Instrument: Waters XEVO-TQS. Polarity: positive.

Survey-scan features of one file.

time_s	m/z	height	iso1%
58	129.779	4.1e6	-
58	117.355	2.9e6	-
58	173.967	2.7e6	-
58	132.277	2.3e6	-
60	118.060	4.3e6	-
60	86.230	3.5e6	-
60	127.410	3.5e6	-
60	87.511	3.2e6	-
60	142.011	3.1e6	-
60	86.102	3.0e6	-
60	126.961	2.8e6	-
62	102.433	4.7e6	-
62	101.601	4.2e6	-
62	143.420	3.9e6	-
62	101.152	3.6e6	-
62	128.819	3.5e6	-
62	84.885	3.5e6	-
62	128.883	3.4e6	-
62	176.656	3.3e6	-
62	149.824	3.0e6	-
62	142.139	2.8e6	-
62	84.757	2.6e6	-
62	199.262	2.3e6	-
64	102.241	8.7e6	-
64	101.857	6.5e6	-
64	83.732	3.6e6	-
64	199.070	2.6e6	-
64	222.251	2.4e6	-
64	117.547	2.2e6	-
66	88.279	3.6e6	-
66	149.760	3.5e6	-
66	112.744	3.5e6	-
66	147.775	3.4e6	-
66	150.208	3.2e6	-
66	281.035	2.2e6	-
68	101.793	6.1e6	-
68	83.924	5.0e6	-
68	101.729	4.5e6	-
68	149.888	3.9e6	-
68	117.675	3.0e6	-
68	102.497	3.0e6	-
68	221.227	2.8e6	-
70	102.369	7.1e6	-
70	101.985	6.2e6	-
70	101.921	6.2e6	-
70	224.364	6.1e6	-
70	113.000	4.1e6	-
70	158.085	3.4e6	-
70	160.455	3.4e6	-
70	150.272	3.0e6	-
70	117.419	2.9e6	-
72	102.113	7.9e6	-
72	102.177	6.5e6	-
72	84.245	5.0e6	-
72	160.647	4.5e6	-
72	223.852	4.3e6	-
72	83.796	4.3e6	-
72	117.867	4.2e6	-
72	83.860	4.2e6	-
72	101.024	3.7e6	-
72	143.356	3.7e6	-
72	142.715	3.6e6	-
72	220.906	3.5e6	-
72	85.013	3.4e6	-
72	84.437	3.2e6	-
72	131.957	3.2e6	-
72	111.911	3.2e6	-
72	224.556	3.2e6	-
72	182.036	2.9e6	-
72	218.985	2.9e6	-
72	127.218	2.7e6	-
74	84.373	3.9e6	-
74	179.154	3.6e6	-
74	86.038	3.5e6	-
74	221.098	3.3e6	-
74	150.400	2.7e6	-
74	143.868	2.6e6	-
76	224.044	6.2e6	-
76	128.242	4.4e6	-
76	100.448	4.3e6	-
76	149.952	4.2e6	-
76	129.715	4.1e6	-
76	113.128	3.8e6	-
76	101.088	2.8e6	-
76	126.385	2.8e6	-
76	157.060	2.8e6	-
76	127.025	2.7e6	-
76	128.755	2.6e6	-
79	111.399	5.8e6	-
79	131.572	4.3e6	-
79	171.533	3.6e6	-
79	117.931	3.5e6	-
79	141.178	3.4e6	-
79	101.344	3.0e6	-
79	155.972	2.7e6	-
79	170.060	2.5e6	-
81	126.257	5.0e6	-
81	117.163	4.7e6	-
81	127.730	4.4e6	-
81	128.434	4.1e6	-
81	125.937	4.1e6	-
81	127.922	4.1e6	-
81	142.139	4.0e6	-
81	113.384	3.8e6	-
81	174.031	3.6e6	-
81	222.187	3.5e6	-
81	139.001	3.4e6	-
81	292.625	3.4e6	-
81	238.068	2.2e6	-
83	102.049	6.4e6	-
83	224.300	5.5e6	-
83	84.117	5.3e6	-
83	101.665	4.6e6	-
83	84.309	4.6e6	-
83	126.193	4.2e6	-
83	129.139	4.2e6	-
83	87.447	4.1e6	-
83	109.030	3.1e6	-
83	293.649	3.1e6	-
83	198.942	3.1e6	-
83	148.479	2.7e6	-
83	126.833	2.6e6	-
83	85.910	2.6e6	-
83	280.907	2.4e6	-
85	144.060	3.7e6	-
85	128.498	3.3e6	-
85	178.578	2.4e6	-
87	111.143	1.3e7	-
87	111.271	1.1e7	-
87	110.951	1.0e7	-
87	111.207	9.9e6	-
87	110.887	9.4e6	-
87	110.695	8.9e6	-
87	224.172	7.2e6	-
87	111.463	5.9e6	-
87	223.724	5.7e6	-
87	110.631	5.4e6	-
87	110.567	4.6e6	-
87	224.428	4.4e6	-
87	112.168	4.3e6	-
87	126.001	4.0e6	-
87	128.883	3.9e6	-
87	128.947	3.9e6	-
87	112.936	3.7e6	-
87	100.960	3.6e6	-
87	112.040	3.6e6	-
87	112.104	3.3e6	-
87	122.222	3.0e6	-
87	122.094	2.6e6	-
87	198.878	2.4e6	-
87	188.375	2.4e6	-
89	111.079	9.7e6	-
89	224.236	6.0e6	-
89	223.980	5.1e6	-
89	129.075	4.4e6	-
89	223.916	4.3e6	-
89	177.617	4.2e6	-
89	223.660	4.1e6	-
89	113.320	3.3e6	-
89	222.059	3.2e6	-
89	143.996	3.1e6	-
89	170.701	3.1e6	-
89	181.972	2.5e6	-
91	239.157	8.6e6	-
91	238.964	7.1e6	-
91	114.089	4.9e6	-
91	223.788	4.5e6	-
91	127.794	4.3e6	-
91	124.079	3.2e6	-
91	166.923	3.1e6	-
91	127.666	2.6e6	-
91	167.051	2.4e6	-
93	114.025	5.2e6	-
93	114.153	5.1e6	-
93	112.872	4.1e6	-
93	239.477	4.1e6	-
93	126.129	4.0e6	-
93	113.641	3.6e6	-
93	114.217	3.5e6	-
93	128.562	3.3e6	-
93	167.307	2.5e6	-
95	144.124	4.2e6	-
95	113.192	3.8e6	-
95	188.119	3.3e6	-
95	114.345	2.9e6	-
97	227.630	6.3e6	-
97	113.833	4.2e6	-
97	112.232	3.9e6	-
97	113.769	3.7e6	-
97	125.745	3.4e6	-
97	143.356	2.8e6	-
99	227.182	1.4e7	-
99	226.990	1.2e7	-
99	227.438	1.1e7	-
99	227.374	1.1e7	-
99	226.862	1.1e7	-
99	226.926	1.1e7	-
99	227.118	1.1e7	-
99	227.310	1.0e7	-
99	227.054	9.5e6	-
99	226.798	8.6e6	-
99	226.734	8.6e6	-
99	227.566	7.6e6	-
99	226.670	5.5e6	-
99	88.344	3.2e6	-
99	158.021	3.1e6	-
99	139.257	2.6e6	-
99	123.951	2.6e6	-
101	227.246	1.0e7	-
101	292.625	4.6e6	-
101	150.016	3.6e6	-
101	121.774	2.9e6	-
103	194.907	6.6e6	-
103	139.321	4.9e6	-
103	99.615	4.2e6	-
103	87.831	3.1e6	-
103	87.703	3.0e6	-
103	179.218	3.0e6	-
105	195.164	7.7e6	-
105	194.971	7.2e6	-
105	195.228	6.0e6	-
105	195.099	5.9e6	-
105	195.356	5.4e6	-
105	195.420	4.5e6	-
105	194.779	4.3e6	-
105	194.715	4.0e6	-
105	195.292	3.9e6	-
105	195.035	3.8e6	-
105	194.843	3.7e6	-
105	194.651	3.7e6	-
105	129.267	3.2e6	-
105	281.355	2.8e6	-
107	199.390	3.8e6	-
107	101.088	2.9e6	-
107	194.395	2.9e6	-
107	223.788	2.5e6	-
109	147.454	1.9e7	-
109	343.914	8.1e6	-
109	343.786	7.7e6	-
109	326.882	4.1e6	-
109	158.085	4.1e6	-
109	113.705	3.6e6	-
109	148.607	3.5e6	-
109	194.075	3.1e6	-
109	157.893	2.9e6	-
109	157.957	2.8e6	-
109	111.847	2.6e6	-
109	222.187	2.5e6	-
111	145.661	1.0e7	-
111	144.188	6.7e6	-
111	114.089	4.2e6	-
111	198.750	4.1e6	-
111	149.952	3.5e6	-
111	224.492	2.5e6	-
113	194.587	3.6e6	-
113	170.637	3.2e6	-
113	193.755	3.2e6	-
113	130.420	2.7e6	-
113	148.415	2.5e6	-
113	237.107	2.2e6	-
113	172.430	2.2e6	-
115	147.519	1.1e7	-
115	194.331	4.6e6	-
115	194.459	4.2e6	-
115	221.867	4.1e6	-
115	87.767	3.7e6	-
115	235.186	2.7e6	-
115	219.177	2.7e6	-
115	172.174	2.3e6	-
117	148.095	5.7e6	-
117	128.819	3.7e6	-
117	177.425	3.5e6	-
117	193.883	3.4e6	-
117	193.947	3.2e6	-
117	221.995	3.1e6	-
117	149.760	2.2e6	-
119	194.139	3.8e6	-
119	199.070	3.5e6	-
119	182.164	3.3e6	-
119	311.130	2.7e6	-
119	238.836	2.6e6	-
121	278.282	3.6e6	-
121	236.979	2.7e6	-
123	146.430	2.8e7	-
123	147.711	4.3e6	-
123	234.994	2.9e6	-
123	234.802	2.8e6	-
123	194.523	2.5e6	-
123	217.256	2.5e6	-
123	253.052	2.4e6	-
125	432.082	1.3e7	-
125	144.316	1.2e7	-
125	146.174	1.2e7	-
125	432.210	1.1e7	-
125	431.954	1.1e7	-
125	432.466	1.1e7	-
125	146.110	1.1e7	-
125	147.967	5.1e6	-
125	131.444	4.8e6	-
125	216.872	3.3e6	-
125	177.297	2.7e6	-
125	234.930	2.6e6	-
125	237.300	2.5e6	-
125	239.349	2.5e6	-
125	237.171	2.4e6	-
127	144.445	6.3e7	-
127	144.381	2.4e7	-
127	146.046	9.9e6	-
127	235.378	8.5e6	-
127	148.159	5.7e6	-
127	147.583	5.6e6	-
127	148.287	5.0e6	-
127	235.314	4.4e6	-
127	224.428	2.5e6	-
127	238.452	2.5e6	-
129	147.390	3.6e7	-
129	145.982	1.0e7	-
129	130.035	3.2e6	-
129	219.113	3.2e6	-
129	100.448	2.8e6	-
129	128.626	2.7e6	-
129	221.675	2.6e6	-
129	181.011	2.6e6	-
129	238.964	2.5e6	-
132	235.699	2.0e7	-
132	148.031	5.4e6	-
132	239.157	3.2e6	-
132	324.641	2.7e6	-
132	324.705	2.6e6	-
132	281.483	2.3e6	-
134	234.162	1.9e7	-
134	237.107	3.1e6	-
134	194.395	2.6e6	-
136	146.366	1.4e7	-
136	145.597	1.1e7	-
136	237.812	6.0e6	-
136	148.543	3.6e6	-
136	148.607	3.6e6	-
136	325.025	2.4e6	-
138	145.533	1.6e7	-
138	148.799	6.6e6	-
138	222.379	4.3e6	-
138	236.595	3.3e6	-
138	148.479	3.1e6	-
138	171.982	3.0e6	-
138	172.366	3.0e6	-
138	117.995	3.0e6	-
138	150.400	2.7e6	-
138	180.947	2.6e6	-
138	326.818	2.5e6	-
138	296.147	2.3e6	-
140	145.853	1.0e7	-
140	149.120	7.0e6	-
140	148.671	5.3e6	-
140	149.312	5.1e6	-
140	148.351	3.9e6	-
140	149.440	3.7e6	-
140	180.819	3.4e6	-
140	237.235	3.3e6	-
140	194.011	3.2e6	-
140	172.238	3.1e6	-
140	217.000	3.1e6	-
140	325.153	3.0e6	-
140	181.203	2.8e6	-
140	223.020	2.6e6	-
140	158.213	2.4e6	-
140	150.272	2.4e6	-
142	453.147	1.7e7	-
142	453.275	1.6e7	-
142	453.787	1.1e7	-
142	237.940	6.0e6	-
142	238.388	3.9e6	-
142	198.942	3.5e6	-
142	281.355	2.9e6	-
142	181.331	2.4e6	-
142	283.340	2.2e6	-
144	181.267	2.7e6	-
144	158.149	2.6e6	-
146	148.223	4.5e6	-
146	181.139	3.2e6	-
146	118.060	3.0e6	-
146	195.228	2.8e6	-
146	324.513	2.6e6	-
148	114.217	4.1e6	-
148	226.734	4.1e6	-
148	216.872	3.9e6	-
148	216.808	3.4e6	-
148	88.279	3.4e6	-
148	281.547	2.5e6	-
148	157.893	2.4e6	-
148	278.282	2.2e6	-
150	226.606	5.5e6	-
150	280.843	3.4e6	-
150	199.198	2.9e6	-
150	128.883	2.9e6	-
150	221.739	2.5e6	-
150	311.322	2.4e6	-
150	310.874	2.4e6	-
152	216.936	3.6e6	-
152	222.059	3.4e6	-
